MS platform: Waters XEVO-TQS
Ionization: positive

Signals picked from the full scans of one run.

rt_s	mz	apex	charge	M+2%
518	302.240	1.9e7	-	-
518	342.507	1.8e7	-	-
518	305.706	1.7e7	-	-
520	280.058	7.9e7	-	-
520	279.869	7.5e7	-	-
520	279.743	7.5e7	-	-
520	279.932	7.4e7	-	-
520	279.806	7.2e7	-	-
520	285.037	2.8e7	-	-
520	279.491	2.6e7	-	-
520	285.163	2.6e7	-	-
520	285.100	2.6e7	-	-
520	285.226	2.5e7	-	-
520	285.289	2.4e7	-	-
520	285.352	2.4e7	-	-
520	284.974	2.3e7	-	-
520	284.847	2.3e7	-	-
520	284.784	2.2e7	-	-
520	388.318	2.1e7	-	-
522	376.976	2.7e7	-	-
522	377.039	2.6e7	-	-
522	412.452	2.5e7	-	-
522	377.102	2.5e7	-	-
522	377.228	2.4e7	-	-
522	411.443	2.3e7	-	-
522	412.515	2.2e7	-	-
522	377.291	2.1e7	-	-
524	376.094	6.7e7	2	-
524	376.031	6.5e7	-	-
524	376.157	6.5e7	2	-
524	375.842	6.3e7	-	-
524	376.220	6.3e7	2	-
524	375.905	6.2e7	2	-
524	376.283	5.9e7	2	-
524	173.174	5.4e7	-	-
524	172.985	5.4e7	-	-
524	173.048	5.1e7	-	-
524	173.300	5.1e7	-	-
524	376.346	5.0e7	2	-
524	173.237	4.9e7	-	-
524	172.922	4.8e7	-	-
524	173.111	4.8e7	-	-
524	172.796	4.8e7	-	-
524	172.859	4.6e7	-	-
524	172.733	4.4e7	-	-
524	172.670	4.0e7	-	-
524	172.607	3.8e7	-	-
524	173.363	3.6e7	-	-
524	375.463	3.3e7	-	-
524	172.544	3.2e7	-	-
524	377.165	2.4e7	-	-
524	357.190	1.9e7	-	-
526	375.968	6.8e7	-	-
526	375.779	6.4e7	-	-
526	375.653	6.3e7	-	-
526	375.716	6.0e7	-	-
526	244.137	5.9e7	-	-
526	375.590	5.5e7	-	-
526	244.200	5.4e7	-	-
526	244.011	5.3e7	-	-
526	243.948	5.2e7	-	-
526	244.263	5.1e7	-	-
526	244.074	5.0e7	-	-
526	375.526	4.9e7	-	-
526	243.885	4.9e7	-	-
526	244.326	4.7e7	-	-
526	243.822	4.6e7	-	-
526	243.696	4.4e7	-	-
526	243.759	4.3e7	-	-
526	243.633	3.8e7	-	-
526	244.389	3.4e7	-	-
526	243.570	3.1e7	-	-
526	243.507	2.1e7	-	-
528	317.553	4.0e7	-	-
528	317.490	3.4e7	-	-
528	342.570	2.3e7	-	-
528	357.253	1.8e7	-	-
530	392.540	2.8e7	-	-
530	357.127	2.1e7	-	-
530	375.085	2.1e7	-	-
530	357.001	2.0e7	-	-
530	356.938	1.9e7	-	-
530	318.561	1.9e7	-	-
530	430.725	1.8e7	-	-
530	374.518	1.8e7	-	-
530	388.003	1.8e7	-	-
532	305.391	7.3e7	-	-
532	392.918	3.9e7	2	-
532	393.233	3.8e7	-	-
532	392.981	3.7e7	-	-
532	393.044	3.6e7	-	-
532	392.792	3.5e7	-	-
532	392.855	3.5e7	-	-
532	393.170	3.4e7	-	-
532	392.666	3.4e7	-	-
532	393.296	3.4e7	-	-
532	393.107	3.4e7	-	-
532	392.729	3.3e7	-	-
532	393.359	2.9e7	-	-
532	392.603	2.8e7	-	-
532	375.211	2.4e7	-	-
532	374.896	2.3e7	-	-
532	374.959	2.3e7	-	-
532	375.148	2.3e7	-	-
532	374.833	2.2e7	-	-
532	374.707	2.2e7	-	-
532	375.400	2.2e7	-	-
532	375.022	2.2e7	-	-
532	374.581	2.1e7	-	-
532	302.807	2.1e7	-	-
532	375.337	1.9e7	-	-
532	392.477	1.8e7	-	-
534	486.110	7.3e7	-	-
534	361.853	5.9e7	-	-
534	362.609	3.6e7	-	-
534	321.208	3.1e7	-	-
534	321.082	3.1e7	-	-
534	321.019	3.0e7	-	-
534	321.271	2.9e7	-	-
534	320.893	2.8e7	-	-
534	321.145	2.8e7	-	-
534	320.956	2.8e7	-	-
534	320.830	2.8e7	-	-
534	321.334	2.6e7	-	-
534	320.704	2.5e7	-	-
534	320.767	2.5e7	-	-
534	302.933	2.2e7	-	-
534	320.641	2.2e7	-	-
534	374.770	2.2e7	-	-
534	303.311	2.1e7	-	-
534	375.274	2.1e7	-	-
534	303.248	2.0e7	-	-
534	303.122	2.0e7	-	-
534	302.870	2.0e7	-	-
534	302.996	2.0e7	-	-
534	388.507	1.9e7	-	-
534	374.644	1.9e7	-	-
534	305.706	1.8e7	-	-
534	302.681	1.8e7	-	-
536	361.727	1.0e8	-	-
536	124.139	8.4e7	-	-
536	123.509	3.0e7	-	-
536	331.543	2.9e7	-	-
536	487.685	2.5e7	-	-
536	303.185	2.2e7	-	-
536	303.059	2.1e7	-	-
536	302.618	1.7e7	-	-
536	302.555	1.7e7	-	-
538	124.076	9.1e7	-	-
538	124.202	9.0e7	-	-
538	123.950	9.0e7	-	-
538	123.887	8.5e7	-	-
538	123.824	8.4e7	-	-
538	124.013	8.4e7	-	-
538	124.265	8.1e7	-	-
538	123.698	7.9e7	-	-
538	123.761	7.8e7	-	-
538	334.063	7.8e7	-	-
538	123.635	7.1e7	-	-
538	124.328	6.7e7	-	-
538	359.584	6.0e7	-	-
538	123.572	5.5e7	-	-
538	124.391	4.6e7	-	-
538	399.093	1.6e7	-	-
538	345.847	1.5e7	-	-
540	346.225	2.0e7	-	-
540	346.162	1.8e7	-	-
540	346.036	1.7e7	-	-
540	345.973	1.7e7	-	-
540	346.351	1.7e7	-	-
540	399.219	1.6e7	-	-
540	398.967	1.6e7	-	-
540	411.128	1.5e7	-	-
542	224.979	3.5e7	-	-
542	225.105	3.5e7	-	-
542	225.294	3.4e7	-	-
542	225.042	3.4e7	-	-
542	225.168	3.2e7	-	-
542	225.231	3.2e7	-	-
542	224.916	3.2e7	-	-
542	224.790	3.1e7	-	-
542	224.727	2.9e7	-	-
542	225.357	2.9e7	-	-
542	224.853	2.8e7	-	-
542	362.672	2.6e7	-	-
542	224.664	2.5e7	-	-
542	239.852	2.2e7	-	-
542	245.146	2.2e7	-	-
542	245.019	2.1e7	-	-
542	399.156	1.7e7	-	-
542	243.633	1.6e7	-	-
542	345.910	1.6e7	-	-
542	399.282	1.5e7	-	-
542	399.030	1.5e7	-	-
542	398.841	1.5e7	-	-
544	316.167	4.7e7	-	-
544	362.546	4.6e7	-	-
544	316.104	4.5e7	-	-
544	315.915	4.4e7	-	-
544	316.041	4.4e7	-	-
